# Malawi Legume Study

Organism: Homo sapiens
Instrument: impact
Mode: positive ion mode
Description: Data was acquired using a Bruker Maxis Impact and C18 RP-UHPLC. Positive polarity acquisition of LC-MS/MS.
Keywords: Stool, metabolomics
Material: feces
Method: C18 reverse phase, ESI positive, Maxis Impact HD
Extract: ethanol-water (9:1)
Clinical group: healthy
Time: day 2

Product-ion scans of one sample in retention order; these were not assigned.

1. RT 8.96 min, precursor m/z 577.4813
strong (>30%): 577.4826
medium (5-30%): 140.0758 238.1604 239.9872 295.2213 323.2620 346.7901 411.7531 414.3556 439.1214 441.0229 466.8369 575.3999 575.4556

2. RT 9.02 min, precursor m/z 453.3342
strong (>30%): 453.3355
medium (5-30%): 80.9483 90.9777 183.1680 184.8882 187.0415 205.0493 205.2080 216.9220 218.9211 284.8115 342.7726 384.9796 436.4220

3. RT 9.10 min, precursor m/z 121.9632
strong (>30%): 108.9361 121.9655
medium (5-30%): 79.0552 82.0634

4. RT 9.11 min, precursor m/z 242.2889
strong (>30%): 90.9759 107.9571 146.0612 200.0906 233.8948

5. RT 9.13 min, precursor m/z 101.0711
strong (>30%): 101.0705
medium (5-30%): 83.0832

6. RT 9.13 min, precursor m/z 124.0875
strong (>30%): 124.0867
medium (5-30%): 83.0602

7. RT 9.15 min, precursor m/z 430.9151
strong (>30%): 165.0914 226.9506 429.3703
medium (5-30%): 90.9755 111.1136 113.0521 166.0959 175.9558 177.0845 188.0893 219.1379 233.1568 383.2210 429.2860

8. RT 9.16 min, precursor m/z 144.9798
strong (>30%): 121.9658 144.9815
medium (5-30%): 131.9615
weak (<5%): 123.9610

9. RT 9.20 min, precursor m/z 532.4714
strong (>30%): 226.9513 532.4720
medium (5-30%): 80.9472 90.9747 158.9652 192.9030 197.0719 227.9521 236.2428 284.8069 294.9445 473.2884 513.9965 530.8478

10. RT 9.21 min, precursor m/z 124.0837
strong (>30%): 124.0865
weak (<5%): 83.0598 106.0627 107.0593 108.0533 115.9628 116.9679

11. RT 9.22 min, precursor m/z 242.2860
strong (>30%): 242.2824
medium (5-30%): 85.0986 95.0818 107.9650 174.0954 184.8914 197.1592 205.0125 226.1127

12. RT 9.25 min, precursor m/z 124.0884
strong (>30%): 124.0869
weak (<5%): 115.9579 116.9718
